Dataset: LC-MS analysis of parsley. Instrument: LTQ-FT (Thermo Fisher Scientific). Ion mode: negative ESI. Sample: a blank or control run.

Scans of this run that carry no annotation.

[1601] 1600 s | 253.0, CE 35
x = { 207.0 };
h = { 100 };

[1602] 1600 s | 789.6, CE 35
x = { 721.7, 739.7, 745.3, 751.9, 789.3 };
h = { 37, 60, 95, 100, 51 };

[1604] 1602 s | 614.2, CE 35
x = { 491.2, 524.3, 559.9, 567.7, 570.8, 582.5, 587.8, 593.9, 596.0, 604.4, 605.5 };
h = { 18, 43, 5, 54, 37, 38, 50, 22, 74, 39, 100 };

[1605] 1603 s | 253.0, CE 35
x = { 207.0 };
h = { 100 };

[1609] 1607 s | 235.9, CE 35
x = { 145.9, 148.0, 191.8, 221.0 };
h = { 100, 9, 99, 77 };

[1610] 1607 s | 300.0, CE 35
x = { 207.0, 231.9, 253.0, 254.0, 255.9, 281.9 };
h = { 5, 4, 15, 100, 8, 13 };

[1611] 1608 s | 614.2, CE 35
x = { 478.0, 484.7, 525.9, 545.8, 567.7, 568.9, 570.2, 594.7, 596.3, 604.6 };
h = { 34, 7, 100, 60, 58, 17, 12, 19, 28, 7 };

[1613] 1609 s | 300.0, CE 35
x = { 232.1, 253.1, 254.1, 282.0 };
h = { 3, 16, 100, 4 };

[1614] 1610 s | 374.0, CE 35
x = { 236.1, 281.2, 282.0, 285.9, 305.8, 319.3, 328.0, 354.9, 355.9, 358.7 };
h = { 8, 4, 93, 5, 6, 3, 100, 5, 43, 3 };

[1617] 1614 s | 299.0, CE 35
x = { 253.0 };
h = { 100 };

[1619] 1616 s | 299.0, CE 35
x = { 253.1 };
h = { 100 };

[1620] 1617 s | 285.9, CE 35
x = { 239.9, 241.9, 243.0, 247.9, 249.9, 268.0 };
h = { 100, 10, 3, 3, 4, 5 };

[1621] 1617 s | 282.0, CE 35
x = { 235.9, 238.0 };
h = { 100, 4 };

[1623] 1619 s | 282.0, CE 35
x = { 235.9, 238.0 };
h = { 100, 4 };

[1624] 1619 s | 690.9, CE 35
x = { 576.9, 580.0, 601.6, 617.6, 620.7, 623.2, 636.6, 644.3, 650.8, 652.5, 667.9, 672.1, 672.9, 691.3 };
h = { 61, 100, 13, 47, 39, 49, 8, 48, 30, 44, 20, 27, 98, 14 };

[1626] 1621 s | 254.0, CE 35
x = { 207.1, 208.0, 215.9, 218.0, 236.0 };
h = { 66, 100, 8, 17, 65 };

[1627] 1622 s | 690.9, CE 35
x = { 351.2, 607.9, 644.4, 673.2, 681.9, 690.7 };
h = { 77, 14, 44, 100, 8, 39 };

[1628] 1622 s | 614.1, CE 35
x = { 462.0, 524.1, 554.4, 556.9, 560.9, 568.1, 570.1, 571.0, 578.1, 595.0, 595.9, 604.4, 605.9, 613.8 };
h = { 29, 29, 20, 35, 77, 78, 23, 28, 20, 50, 100, 38, 56, 20 };

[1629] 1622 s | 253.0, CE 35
x = { 207.0, 209.0 };
h = { 100, 4 };

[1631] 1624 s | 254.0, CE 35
x = { 194.1, 207.0, 208.0, 210.2, 216.0, 218.0, 235.9 };
h = { 3, 49, 100, 5, 7, 18, 44 };

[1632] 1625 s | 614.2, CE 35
x = { 530.8, 568.6, 569.6, 570.4, 573.0, 590.9, 599.8 };
h = { 22, 55, 56, 39, 100, 55, 22 };

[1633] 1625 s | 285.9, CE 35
x = { 161.2, 224.2, 239.3, 240.0, 242.1, 248.0, 251.2, 257.8, 267.8 };
h = { 3, 3, 6, 100, 10, 5, 4, 5, 12 };

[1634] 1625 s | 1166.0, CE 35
x = { 1006.2, 1059.6, 1123.4, 1166.2 };
h = { 100, 42, 11, 4 };

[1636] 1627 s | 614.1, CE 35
x = { 458.1, 485.4, 526.0, 530.1, 550.0, 565.4, 567.9, 586.0, 587.1, 590.7, 595.2, 596.0, 596.8, 598.6, 601.9, 605.9 };
h = { 27, 100, 22, 37, 48, 61, 12, 36, 22, 30, 20, 78, 31, 26, 51, 39 };

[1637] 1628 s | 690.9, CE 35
x = { 542.9, 595.9, 598.1, 602.6, 644.9, 647.0, 650.1, 663.9, 672.5, 673.3 };
h = { 9, 10, 11, 17, 100, 6, 26, 7, 74, 16 };

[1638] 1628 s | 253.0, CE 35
x = { 207.1 };
h = { 100 };

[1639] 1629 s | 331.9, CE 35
x = { 235.8, 240.0, 286.0, 288.2, 305.1, 314.1 };
h = { 4, 11, 100, 4, 3, 4 };

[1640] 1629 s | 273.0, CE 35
x = { 227.1, 255.0, 257.9 };
h = { 100, 4, 6 };

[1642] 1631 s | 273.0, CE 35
x = { 180.9, 227.1, 229.0, 258.1 };
h = { 4, 100, 6, 4 };

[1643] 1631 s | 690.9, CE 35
x = { 254.1, 589.1, 617.7, 620.8, 627.2, 631.8, 636.7, 643.9, 645.1, 651.1, 672.3, 673.0 };
h = { 42, 93, 19, 36, 14, 51, 100, 5, 25, 10, 89, 6 };

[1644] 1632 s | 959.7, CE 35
x = { 941.2, 950.1, 953.2, 959.5 };
h = { 47, 46, 100, 73 };

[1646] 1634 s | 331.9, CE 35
x = { 236.0, 240.0, 285.9, 288.1, 303.9 };
h = { 5, 17, 100, 6, 5 };

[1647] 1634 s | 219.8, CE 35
x = { 139.3, 166.0, 173.0, 175.0, 175.8, 178.1, 201.3, 202.0, 204.9, 219.9 };
h = { 5, 6, 8, 14, 21, 5, 100, 90, 29, 11 };

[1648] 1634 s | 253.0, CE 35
x = { 207.1 };
h = { 100 };

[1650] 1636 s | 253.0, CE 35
x = { 207.0, 209.1 };
h = { 100, 3 };

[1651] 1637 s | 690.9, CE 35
x = { 340.4, 644.7, 646.7, 659.8, 663.8, 672.9, 673.7, 682.7 };
h = { 38, 34, 57, 70, 72, 40, 100, 13 };

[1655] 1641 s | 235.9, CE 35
x = { 102.0, 145.9, 148.0, 191.8, 221.0 };
h = { 3, 100, 9, 62, 49 };

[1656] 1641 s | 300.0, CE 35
x = { 253.2, 254.1, 256.0, 282.1 };
h = { 30, 100, 4, 3 };

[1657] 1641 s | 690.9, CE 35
x = { 594.9, 603.0, 606.8, 644.9, 661.9, 664.9, 667.7, 669.2, 672.7 };
h = { 27, 15, 32, 100, 38, 8, 9, 38, 59 };

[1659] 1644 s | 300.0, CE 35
x = { 254.0, 255.4, 256.1, 264.0, 282.2 };
h = { 100, 4, 6, 8, 5 };

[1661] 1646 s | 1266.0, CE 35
x = { 1105.9 };
h = { 100 };

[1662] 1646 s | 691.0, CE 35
x = { 557.4, 622.8, 645.0, 646.7, 667.8, 672.8, 682.7 };
h = { 7, 10, 67, 78, 100, 57, 32 };

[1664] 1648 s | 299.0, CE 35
x = { 253.0 };
h = { 100 };

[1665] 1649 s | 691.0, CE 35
x = { 270.8, 655.5, 673.0, 674.1, 676.7 };
h = { 32, 100, 39, 15, 23 };

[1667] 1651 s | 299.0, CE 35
x = { 253.1 };
h = { 100 };

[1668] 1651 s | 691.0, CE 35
x = { 595.0, 619.8, 644.6, 646.6, 668.7, 672.2 };
h = { 10, 5, 100, 12, 26, 19 };

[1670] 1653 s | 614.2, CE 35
x = { 468.0, 518.0, 522.7, 525.8, 551.4, 552.8, 555.9, 557.9, 567.9, 595.7, 596.5, 614.5 };
h = { 6, 4, 9, 11, 5, 19, 6, 18, 35, 100, 24, 8 };

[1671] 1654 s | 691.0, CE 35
x = { 325.3, 617.5, 627.1, 644.4, 655.8, 662.0, 668.3, 671.1, 676.6, 681.8 };
h = { 69, 51, 70, 100, 75, 32, 63, 61, 34, 70 };

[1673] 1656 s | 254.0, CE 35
x = { 163.1, 207.1, 208.1, 209.6, 217.9, 236.0 };
h = { 4, 39, 100, 4, 23, 44 };

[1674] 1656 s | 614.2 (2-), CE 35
x = { 556.2, 566.9, 567.9, 569.7, 571.1, 582.4, 585.7, 590.7, 595.7, 597.0, 599.6, 615.9, 759.6 };
h = { 16, 68, 85, 100, 16, 75, 56, 38, 58, 17, 13, 15, 80 };

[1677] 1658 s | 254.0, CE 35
x = { 150.0, 155.1, 207.2, 208.1, 208.9, 210.0, 218.0, 236.0, 240.2 };
h = { 4, 3, 63, 100, 5, 16, 21, 39, 4 };

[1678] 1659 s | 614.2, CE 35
x = { 409.1, 546.9, 549.9, 555.5, 567.8, 594.7, 597.1 };
h = { 38, 50, 30, 27, 100, 51, 47 };

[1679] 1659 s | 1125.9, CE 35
x = { 954.7 };
h = { 100 };

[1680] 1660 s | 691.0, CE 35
x = { 615.6, 629.9, 632.9, 645.1, 657.1, 672.7, 676.6, 684.7, 690.9 };
h = { 9, 43, 31, 23, 100, 30, 18, 15, 51 };

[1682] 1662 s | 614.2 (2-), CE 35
x = { 485.1, 546.9, 557.0, 568.1, 569.1, 595.7, 602.6, 605.3, 995.9 };
h = { 20, 97, 54, 100, 30, 19, 28, 12, 51 };

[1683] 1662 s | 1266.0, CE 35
x = { 1006.1, 1106.1, 1237.8, 1248.1 };
h = { 36, 100, 53, 39 };

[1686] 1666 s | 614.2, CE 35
x = { 529.5, 531.1, 534.4, 537.8, 545.8, 567.8, 569.1, 572.3, 575.8, 591.1, 595.9, 614.6 };
h = { 35, 53, 7, 11, 52, 35, 8, 16, 12, 15, 25, 100 };

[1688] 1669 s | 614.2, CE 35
x = { 468.4, 507.5, 544.2, 545.9, 549.6, 554.3, 567.8, 576.4, 579.9, 587.6, 595.9, 604.5 };
h = { 25, 7, 44, 12, 14, 9, 100, 28, 87, 7, 54, 31 };

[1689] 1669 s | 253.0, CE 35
x = { 207.0 };
h = { 100 };

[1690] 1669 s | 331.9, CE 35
x = { 216.8, 219.2, 240.0, 269.9, 285.4, 286.0, 296.1, 314.0 };
h = { 4, 5, 13, 4, 16, 100, 7, 15 };

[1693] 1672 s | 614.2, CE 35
x = { 483.0, 483.7, 485.0, 499.5, 546.2, 548.9, 549.9, 564.9, 568.6, 573.1, 582.5, 595.9, 607.9 };
h = { 23, 22, 14, 34, 8, 16, 10, 23, 100, 30, 56, 51, 30 };

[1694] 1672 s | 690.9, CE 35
x = { 617.0, 634.2, 635.7, 643.5, 644.7, 647.4, 649.3, 655.2, 664.5, 667.9, 672.4, 682.3, 690.7 };
h = { 30, 49, 16, 9, 84, 22, 24, 10, 100, 37, 9, 40, 66 };

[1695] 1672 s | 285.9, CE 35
x = { 198.1, 223.9, 239.9, 241.9, 258.0, 267.0, 268.0 };
h = { 4, 4, 100, 4, 5, 4, 5 };
